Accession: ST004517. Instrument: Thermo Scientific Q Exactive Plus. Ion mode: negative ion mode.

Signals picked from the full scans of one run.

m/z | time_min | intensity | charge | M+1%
112.9857 | 5.86 | 6.1e5 | - | -
343.1514 | 5.86 | 2.7e5 | 1 | 17
328.2246 | 5.86 | 1.2e5 | 1 | 17
137.0246 | 5.88 | 1.9e5 | 1 | 7
254.0498 | 5.88 | 1.0e5 | - | -
172.0982 | 5.89 | 4.1e5 | 1 | 10
209.0459 | 5.89 | 1.3e5 | 1 | 11
237.1248 | 5.89 | 1.0e5 | - | -
307.0862 | 5.90 | 4.7e5 | 1 | 13
504.1781 | 5.91 | 1.0e6 | 1 | 29
137.0609 | 5.91 | 1.2e5 | - | -
225.0807 | 5.91 | 1.1e5 | - | -
567.1737 | 5.91 | 1.0e5 | 1 | 23
438.1269 | 5.92 | 3.5e5 | 1 | 17
375.1313 | 5.92 | 2.8e5 | 1 | 17
255.0888 | 5.92 | 1.9e5 | 1 | 13
204.0702 | 5.93 | 4.0e5 | 1 | 9
239.0599 | 5.94 | 1.8e5 | - | -
397.1719 | 5.95 | 2.2e5 | 1 | 21
358.1987 | 5.96 | 2.1e5 | 1 | 17
301.1772 | 5.97 | 1.8e5 | 1 | 15
107.0503 | 5.98 | 1.6e5 | - | -
273.1248 | 5.98 | 1.5e5 | 1 | 15
261.1346 | 5.98 | 1.2e5 | - | -
151.0402 | 5.98 | 1.2e5 | - | -
333.1347 | 5.99 | 2.5e5 | 1 | 23
182.0824 | 5.99 | 1.5e5 | 1 | 10
331.1766 | 5.99 | 7.1e5 | 1 | 16
220.0618 | 5.99 | 4.4e5 | 1 | 11
370.1873 | 5.99 | 2.2e5 | 1 | 20
232.0596 | 5.99 | 1.7e5 | 2 | 27
89.0245 | 6.00 | 7.4e5 | - | -
229.0985 | 6.00 | 5.5e5 | 1 | 12
571.3490 | 6.00 | 2.0e5 | 1 | 41
215.0928 | 6.00 | 2.0e5 | - | -
353.1585 | 6.00 | 1.9e5 | 1 | 14
321.1476 | 6.00 | 1.7e5 | 1 | 21
327.1355 | 6.00 | 1.1e5 | 1 | 23
254.0729 | 6.01 | 1.6e5 | 2 | 28
243.1717 | 6.02 | 8.7e5 | 1 | 12
243.0812 | 6.02 | 1.8e5 | 1 | 11
254.1038 | 6.02 | 3.3e5 | 1 | 13
224.0568 | 6.02 | 1.6e5 | - | -
213.0772 | 6.02 | 1.1e5 | 1 | 9
328.2245 | 6.03 | 2.6e5 | 1 | 16
227.1292 | 6.06 | 5.1e5 | 1 | 14
287.1041 | 6.06 | 1.3e5 | 1 | 19
200.0390 | 6.08 | 1.2e5 | - | -
397.1719 | 6.10 | 2.4e5 | 1 | 19
280.1194 | 6.11 | 2.1e5 | 1 | 14
241.1197 | 6.11 | 1.2e5 | - | -
673.3168 | 6.11 | 1.0e5 | 1 | 37
121.0296 | 6.13 | 1.0e6 | 1 | 7
377.1358 | 6.13 | 2.8e5 | 1 | 18
511.2202 | 6.13 | 1.8e5 | 1 | 25
287.0676 | 6.14 | 1.2e5 | 1 | 17
203.0927 | 6.16 | 3.4e5 | 1 | 9
89.0245 | 6.17 | 6.6e5 | - | -
163.0402 | 6.17 | 2.8e5 | - | -
378.1673 | 6.17 | 1.7e5 | 1 | 15
519.2661 | 6.18 | 9.5e4 | 1 | 26
473.2242 | 6.19 | 1.5e5 | 1 | 22
158.0824 | 6.19 | 9.4e4 | - | -
112.9856 | 6.20 | 6.6e5 | - | -
277.1560 | 6.20 | 2.7e5 | 1 | 16
583.3100 | 6.20 | 1.2e5 | 1 | 29
300.1356 | 6.21 | 6.2e5 | - | -
432.9811 | 6.21 | 5.0e5 | 1 | 12
395.0073 | 6.21 | 4.3e5 | 1 | 11
430.9841 | 6.21 | 3.5e5 | 1 | 13
480.0238 | 6.21 | 3.0e5 | 1 | 17
509.0004 | 6.21 | 1.9e5 | 1 | 17
510.3048 | 6.21 | 1.6e5 | 1 | 23
399.0010 | 6.21 | 1.3e5 | - | -
344.2193 | 6.21 | 1.3e5 | - | -
426.1409 | 6.21 | 1.2e5 | 1 | 17
301.1397 | 6.23 | 2.2e5 | 1 | 11
196.0617 | 6.23 | 1.0e5 | - | -
585.0186 | 6.23 | 9.4e4 | 1 | 20
362.1460 | 6.23 | 5.6e5 | - | -
328.2245 | 6.24 | 3.6e5 | 1 | 19
357.2146 | 6.25 | 2.2e5 | 1 | 16
182.0824 | 6.25 | 1.5e5 | 1 | 10
181.0509 | 6.26 | 5.8e5 | 1 | 11
267.0513 | 6.28 | 4.4e5 | 1 | 12
203.1291 | 6.28 | 2.9e5 | 1 | 11
238.0723 | 6.29 | 1.9e5 | 1 | 14
330.2036 | 6.30 | 1.7e5 | 1 | 15
397.1868 | 6.30 | 1.5e5 | 1 | 23
230.1036 | 6.31 | 3.4e5 | 1 | 11
320.1618 | 6.31 | 3.1e5 | 1 | 18
392.1829 | 6.32 | 1.4e5 | 1 | 17
377.1356 | 6.33 | 1.0e6 | 1 | 19
300.1931 | 6.35 | 6.6e5 | 1 | 14
352.1307 | 6.35 | 1.4e5 | 1 | 24
294.1350 | 6.35 | 2.0e5 | 1 | 13
229.1084 | 6.35 | 1.1e5 | 1 | 11
283.0827 | 6.36 | 1.9e5 | 1 | 16
331.1192 | 6.38 | 6.1e5 | 1 | 17
199.0979 | 6.38 | 1.7e5 | 1 | 11
146.0613 | 6.38 | 1.4e5 | - | -
230.1400 | 6.40 | 5.4e5 | 1 | 12
372.2143 | 6.40 | 1.7e5 | 1 | 21
332.1142 | 6.40 | 1.7e5 | 1 | 18
344.2192 | 6.40 | 1.5e5 | 1 | 19
319.1302 | 6.40 | 1.3e5 | 1 | 24
378.1672 | 6.40 | 1.1e5 | 1 | 16
293.1357 | 6.40 | 1.1e5 | - | -
371.2302 | 6.40 | 1.0e5 | 1 | 24
350.1822 | 6.41 | 6.0e5 | 1 | 16
229.1446 | 6.42 | 7.2e5 | 1 | 12
195.0776 | 6.42 | 1.4e5 | - | -
355.1741 | 6.42 | 1.2e5 | - | -
254.1036 | 6.42 | 6.5e5 | 1 | 14
359.1251 | 6.42 | 2.7e5 | 1 | 19
366.1671 | 6.42 | 1.5e5 | 1 | 13
317.0990 | 6.42 | 1.4e5 | 1 | 16
277.1559 | 6.43 | 1.3e5 | - | -
112.9856 | 6.44 | 6.5e5 | - | -
441.1980 | 6.44 | 2.1e5 | - | -
314.2088 | 6.44 | 2.0e5 | 1 | 18
269.1033 | 6.44 | 1.9e5 | 1 | 13
206.0825 | 6.45 | 2.3e5 | 1 | 12
427.2337 | 6.45 | 1.9e5 | 1 | 24
357.2147 | 6.47 | 3.2e5 | 1 | 19
330.2037 | 6.50 | 4.4e5 | 1 | 15
517.2506 | 6.50 | 2.0e5 | 1 | 23
171.0665 | 6.50 | 1.4e5 | - | -
362.1645 | 6.50 | 1.2e5 | 1 | 22
127.0766 | 6.50 | 1.1e5 | - | -
393.1998 | 6.50 | 9.6e4 | 1 | 13
404.0837 | 6.50 | 3.3e5 | 1 | 15
341.0882 | 6.50 | 1.7e5 | 1 | 16
230.1036 | 6.52 | 7.5e5 | 1 | 10
212.0931 | 6.52 | 1.5e5 | 1 | 10
293.0993 | 6.52 | 1.2e5 | - | -
201.1135 | 6.53 | 2.7e5 | 1 | 10
379.1798 | 6.53 | 1.9e5 | 1 | 19
239.0928 | 6.53 | 1.7e5 | 1 | 13
203.1292 | 6.54 | 1.6e5 | 1 | 15
165.0558 | 6.54 | 1.6e5 | 1 | 8
112.9857 | 6.55 | 6.8e5 | - | -
225.1135 | 6.55 | 2.9e5 | 1 | 14
227.0540 | 6.55 | 1.5e5 | 1 | 9
244.0441 | 6.55 | 1.4e5 | - | -
141.0559 | 6.55 | 1.2e5 | - | -
285.0996 | 6.56 | 2.9e5 | 1 | 13
346.1299 | 6.56 | 1.3e5 | 1 | 25
227.1292 | 6.56 | 1.2e5 | 1 | 13
585.2893 | 6.56 | 1.0e5 | 1 | 28
215.0928 | 6.57 | 6.2e5 | 1 | 13
303.0513 | 6.57 | 2.8e5 | 1 | 17
231.1240 | 6.57 | 1.1e5 | - | -
224.0931 | 6.59 | 6.4e5 | 1 | 12
381.1922 | 6.59 | 1.6e5 | 1 | 18
371.2302 | 6.59 | 1.6e5 | 1 | 18
316.1193 | 6.59 | 1.3e5 | 1 | 19
363.1890 | 6.61 | 1.6e5 | 1 | 13
415.1876 | 6.61 | 1.3e5 | 1 | 25
288.0881 | 6.61 | 6.5e5 | 1 | 18
247.1190 | 6.61 | 6.0e5 | 1 | 12
278.1037 | 6.62 | 6.1e5 | 1 | 15
215.1291 | 6.62 | 1.5e5 | 1 | 11
534.2408 | 6.62 | 1.0e5 | 1 | 21
229.1085 | 6.63 | 2.0e5 | 1 | 12
478.1712 | 6.63 | 1.2e5 | 1 | 21
189.0771 | 6.63 | 1.1e5 | - | -
229.1448 | 6.64 | 6.5e5 | 1 | 12
244.0652 | 6.65 | 1.5e5 | 1 | 10
250.1088 | 6.67 | 3.4e5 | 1 | 14
335.1253 | 6.67 | 1.0e5 | 1 | 19
343.0826 | 6.68 | 1.5e5 | 1 | 16
373.1771 | 6.69 | 5.0e5 | 1 | 21
344.2194 | 6.69 | 2.2e5 | 1 | 20
348.1666 | 6.69 | 1.1e5 | 1 | 15
255.1242 | 6.69 | 1.7e5 | 1 | 16
287.1867 | 6.70 | 2.6e5 | 1 | 14
238.0724 | 6.70 | 1.2e5 | - | -
277.1560 | 6.71 | 5.9e5 | 1 | 15
357.2147 | 6.71 | 4.5e5 | 1 | 13
247.1554 | 6.71 | 3.1e5 | 1 | 14
444.1877 | 6.72 | 3.3e5 | 1 | 21
372.2141 | 6.72 | 3.0e5 | 1 | 18
314.2089 | 6.72 | 2.2e5 | 1 | 15
427.1976 | 6.72 | 1.4e5 | 1 | 24
175.0978 | 6.72 | 1.2e5 | - | -
544.1764 | 6.73 | 1.0e5 | 1 | 31
284.0713 | 6.73 | 9.4e4 | - | -
317.1971 | 6.74 | 1.2e5 | 1 | 18
254.1037 | 6.74 | 2.0e5 | 1 | 11
485.2244 | 6.74 | 1.8e5 | - | -
333.0984 | 6.74 | 9.5e4 | 1 | 16
330.2036 | 6.76 | 3.7e5 | 1 | 16
547.2971 | 6.76 | 1.2e5 | 1 | 31
393.1995 | 6.76 | 9.7e4 | 1 | 17
164.0436 | 6.77 | 4.0e5 | - | -
561.2764 | 6.77 | 3.1e5 | 1 | 23
209.0821 | 6.77 | 2.7e5 | 1 | 12
268.1193 | 6.78 | 1.2e5 | 1 | 15
217.1082 | 6.80 | 2.0e5 | 1 | 10
206.0824 | 6.80 | 1.9e5 | 1 | 10
330.1349 | 6.80 | 9.4e5 | 1 | 18
393.1305 | 6.80 | 3.4e5 | 1 | 20
391.0964 | 6.80 | 9.6e4 | - | -
253.0719 | 6.82 | 6.3e5 | 1 | 12
247.1552 | 6.82 | 2.7e5 | - | -
232.0595 | 6.82 | 1.4e5 | 2 | 26
492.1877 | 6.82 | 1.4e5 | 1 | 31
227.1291 | 6.84 | 6.2e5 | 1 | 12
300.1930 | 6.85 | 1.0e6 | 1 | 16
243.1239 | 6.85 | 4.6e5 | 1 | 13
314.2089 | 6.85 | 3.0e5 | 1 | 14
251.0928 | 6.85 | 1.5e5 | 1 | 14
363.1889 | 6.85 | 1.4e5 | 1 | 17
179.0351 | 6.86 | 1.2e5 | 1 | 12
241.1084 | 6.87 | 7.1e5 | 1 | 11
327.0724 | 6.87 | 2.0e5 | 1 | 15
333.1460 | 6.87 | 1.1e5 | 1 | 19
184.0981 | 6.87 | 3.0e5 | 1 | 10
386.1570 | 6.87 | 1.4e5 | 1 | 17
334.1775 | 6.87 | 1.3e5 | 1 | 21
261.1611 | 6.87 | 9.7e4 | 1 | 18
369.1669 | 6.88 | 1.3e5 | 1 | 19
195.0665 | 6.89 | 1.4e5 | - | -
578.2666 | 6.89 | 1.0e5 | 1 | 27
321.1457 | 6.90 | 9.5e5 | 1 | 18
424.1250 | 6.91 | 1.0e5 | 1 | 24
332.1140 | 6.92 | 2.0e5 | 1 | 21
361.1293 | 6.92 | 1.7e5 | 1 | 16
491.2290 | 6.93 | 3.0e5 | 1 | 31
111.0815 | 6.93 | 1.2e5 | - | -
544.2449 | 6.94 | 8.0e5 | 1 | 27
247.1189 | 6.94 | 2.6e5 | 1 | 12
529.2503 | 6.94 | 2.4e5 | 1 | 26
607.2407 | 6.94 | 1.1e5 | 1 | 35
201.1134 | 6.96 | 3.6e5 | 1 | 10
183.1027 | 6.96 | 2.3e5 | 1 | 10
358.1985 | 6.96 | 1.1e5 | - | -
342.2399 | 6.97 | 2.0e5 | 1 | 18
544.1764 | 6.97 | 1.2e5 | 1 | 38
395.2075 | 6.97 | 1.1e5 | 1 | 25
234.0773 | 6.98 | 1.3e5 | 1 | 13
262.0700 | 6.98 | 1.3e5 | 2 | 30
554.3195 | 6.98 | 1.0e5 | 1 | 25
195.0664 | 6.99 | 6.9e5 | 1 | 12
591.3233 | 7.00 | 3.0e5 | 1 | 28
319.1762 | 7.00 | 1.4e5 | 1 | 18
267.1240 | 7.00 | 1.2e5 | 1 | 15
316.1667 | 7.00 | 1.0e5 | 1 | 14
608.3135 | 7.01 | 1.8e5 | 1 | 26
605.3025 | 7.02 | 4.8e5 | 1 | 27
147.0452 | 7.02 | 2.2e5 | 1 | 8
287.1864 | 7.02 | 2.6e5 | 1 | 16
292.1190 | 7.02 | 2.5e5 | 1 | 14
375.1090 | 7.02 | 1.8e5 | 1 | 24
123.0451 | 7.02 | 1.0e5 | - | -
89.0245 | 7.03 | 7.4e5 | - | -
461.1849 | 7.03 | 3.1e5 | 1 | 27
553.1749 | 7.03 | 1.8e5 | 1 | 24
378.1668 | 7.05 | 2.8e5 | 1 | 24
325.1403 | 7.05 | 2.3e5 | 1 | 15
112.9856 | 7.05 | 8.1e5 | - | -
229.1081 | 7.05 | 2.3e5 | 1 | 14
342.2398 | 7.05 | 1.9e5 | - | -
406.1980 | 7.05 | 1.7e5 | - | -
373.1866 | 7.06 | 2.1e5 | 1 | 23
318.9937 | 7.07 | 1.2e5 | - | -
302.1068 | 7.07 | 1.1e5 | - | -
261.1343 | 7.08 | 3.8e5 | 1 | 15
299.1135 | 7.08 | 2.4e5 | - | -
310.9861 | 7.08 | 2.2e5 | 1 | 15
84.0090 | 7.08 | 1.5e5 | - | -
476.0410 | 7.08 | 1.3e5 | 1 | 17
250.0334 | 7.08 | 1.3e5 | - | -
239.0561 | 7.08 | 1.2e5 | - | -
355.9836 | 7.08 | 1.2e5 | - | -
439.0513 | 7.08 | 1.2e5 | 1 | 30
264.0878 | 7.09 | 7.2e5 | 1 | 14
116.9286 | 7.09 | 3.1e5 | - | -
106.0423 | 7.09 | 2.5e5 | - | -
183.0663 | 7.09 | 2.2e5 | - | -
551.1011 | 7.09 | 1.7e5 | 1 | 33
225.1132 | 7.09 | 1.6e5 | 1 | 15
209.0820 | 7.09 | 1.5e5 | - | -
187.0376 | 7.09 | 1.4e5 | - | -
250.0721 | 7.09 | 1.2e5 | - | -
165.2806 | 7.09 | 1.2e5 | - | -
164.8294 | 7.09 | 1.0e5 | - | -
351.9889 | 7.09 | 1.0e5 | 1 | 26
233.0431 | 7.10 | 9.4e5 | 1 | 11
374.1457 | 7.10 | 2.2e5 | 1 | 27
431.0433 | 7.10 | 2.1e5 | 1 | 22
240.0751 | 7.10 | 1.4e5 | 2 | 29
285.1344 | 7.10 | 1.1e5 | - | -
346.1506 | 7.11 | 3.6e5 | - | -
224.0565 | 7.11 | 5.5e5 | 1 | 9
224.0929 | 7.11 | 2.1e5 | - | -
101.0244 | 7.11 | 1.9e5 | - | -
493.2447 | 7.11 | 1.1e5 | - | -
377.1603 | 7.11 | 1.1e5 | - | -
622.2925 | 7.12 | 1.6e5 | - | -
311.1403 | 7.13 | 1.5e5 | 1 | 22
206.0824 | 7.14 | 4.4e5 | 1 | 10
573.2765 | 7.14 | 1.8e5 | 1 | 23
286.1662 | 7.14 | 1.1e5 | - | -
253.1084 | 7.16 | 2.8e5 | 1 | 12
203.1291 | 7.16 | 2.4e5 | 1 | 11
377.1721 | 7.19 | 1.1e5 | 1 | 26
334.1775 | 7.20 | 1.5e5 | 1 | 17
244.0651 | 7.20 | 1.8e5 | - | -
426.1886 | 7.20 | 1.4e5 | 1 | 17
635.3498 | 7.22 | 4.7e5 | 1 | 31
275.1504 | 7.22 | 1.6e5 | 1 | 15
652.3400 | 7.22 | 1.4e5 | 1 | 27
429.1955 | 7.22 | 1.4e5 | 1 | 25
164.0355 | 7.23 | 3.3e5 | - | -
253.0721 | 7.24 | 3.9e5 | 1 | 13
649.3291 | 7.24 | 3.9e5 | 1 | 30
359.1252 | 7.24 | 1.9e5 | 1 | 22
231.1240 | 7.25 | 5.3e5 | 1 | 10
449.2772 | 7.25 | 2.4e5 | 1 | 27
468.2466 | 7.26 | 1.9e5 | 1 | 20
345.1347 | 7.26 | 1.7e5 | 1 | 20
273.1348 | 7.28 | 2.5e5 | 1 | 13
309.1348 | 7.30 | 1.2e5 | 1 | 21
292.1558 | 7.30 | 8.4e5 | 1 | 17
255.1242 | 7.30 | 3.9e5 | 1 | 15
355.1514 | 7.30 | 2.0e5 | 1 | 17
198.1138 | 7.30 | 1.1e5 | - | -
427.2340 | 7.31 | 1.5e5 | 1 | 23
243.1240 | 7.31 | 3.1e5 | 1 | 14
305.1510 | 7.33 | 3.4e5 | 1 | 18
171.0665 | 7.33 | 1.6e5 | 1 | 9
361.2236 | 7.34 | 3.6e5 | 1 | 20
335.1537 | 7.34 | 2.8e5 | 1 | 16
348.1930 | 7.34 | 9.5e4 | 1 | 21
389.1720 | 7.35 | 1.2e5 | 1 | 21
300.1243 | 7.36 | 8.6e5 | 1 | 21
363.1201 | 7.36 | 4.1e5 | 1 | 19
298.0869 | 7.36 | 3.8e5 | 1 | 12
248.0931 | 7.36 | 1.9e5 | 1 | 13
235.0615 | 7.36 | 1.5e5 | 1 | 14
392.0989 | 7.37 | 7.6e5 | 1 | 18
375.1088 | 7.37 | 2.2e5 | 1 | 22
617.3025 | 7.37 | 1.5e5 | 1 | 33
364.1881 | 7.38 | 1.2e5 | - | -
241.1196 | 7.38 | 1.0e5 | - | -
373.1871 | 7.39 | 2.3e5 | 1 | 19
287.1866 | 7.39 | 8.6e5 | 1 | 16
316.1669 | 7.39 | 1.6e5 | 1 | 16
331.1401 | 7.39 | 1.2e5 | 1 | 16
186.1137 | 7.40 | 8.0e5 | 1 | 8
195.0664 | 7.40 | 3.3e5 | 1 | 11
412.1516 | 7.40 | 2.1e5 | 1 | 25
145.0871 | 7.40 | 1.3e5 | - | -
385.0931 | 7.40 | 1.0e5 | 1 | 21
696.3661 | 7.42 | 1.5e5 | 1 | 36
679.3758 | 7.43 | 7.8e5 | 1 | 31
343.1764 | 7.44 | 1.2e5 | 1 | 15
693.3552 | 7.44 | 3.8e5 | 1 | 32
334.1775 | 7.46 | 3.5e5 | 1 | 18
463.2201 | 7.46 | 9.6e4 | 1 | 22
287.1503 | 7.46 | 1.2e5 | 1 | 14
112.9856 | 7.47 | 7.4e5 | - | -
204.0668 | 7.48 | 9.3e5 | 1 | 12
96.9601 | 7.48 | 2.6e5 | - | -
163.0403 | 7.50 | 1.1e5 | 1 | 10
308.1507 | 7.52 | 3.9e5 | 1 | 18
547.1826 | 7.53 | 4.8e5 | 1 | 30
482.1937 | 7.53 | 2.0e5 | 1 | 27
241.1085 | 7.54 | 1.9e5 | 1 | 14
405.1195 | 7.54 | 1.8e5 | 1 | 22
409.1734 | 7.54 | 1.7e5 | 1 | 18
317.1399 | 7.54 | 1.5e5 | 1 | 18
292.1559 | 7.54 | 2.0e5 | 1 | 17
267.0514 | 7.56 | 2.7e5 | 1 | 13
317.1146 | 7.56 | 1.1e5 | 1 | 19
305.1511 | 7.57 | 5.6e5 | 1 | 17
369.1306 | 7.57 | 1.6e5 | 1 | 22
304.1194 | 7.57 | 1.5e5 | 1 | 19
375.1090 | 7.57 | 1.4e5 | 1 | 20
209.0822 | 7.59 | 1.8e5 | 1 | 12
307.1666 | 7.59 | 1.1e5 | 1 | 18
193.0508 | 7.59 | 3.9e5 | 1 | 11
386.1572 | 7.59 | 1.9e5 | 1 | 17
369.1669 | 7.59 | 1.9e5 | 1 | 20
261.1612 | 7.59 | 1.8e5 | 1 | 16
286.1664 | 7.59 | 1.5e5 | 1 | 14
136.0766 | 7.59 | 1.0e5 | - | -
545.2259 | 7.60 | 1.0e5 | 1 | 25
723.4022 | 7.61 | 1.0e6 | 1 | 34
173.0821 | 7.61 | 2.3e5 | 1 | 11
259.1190 | 7.61 | 1.7e5 | 1 | 13
740.3927 | 7.61 | 1.4e5 | 1 | 45
211.0615 | 7.61 | 1.3e5 | - | -
478.1980 | 7.62 | 8.9e5 | 1 | 23
255.1242 | 7.62 | 3.6e5 | 1 | 13
256.0653 | 7.62 | 1.8e5 | 1 | 14
661.3290 | 7.63 | 1.4e5 | 1 | 33
737.3816 | 7.64 | 3.9e5 | 1 | 32
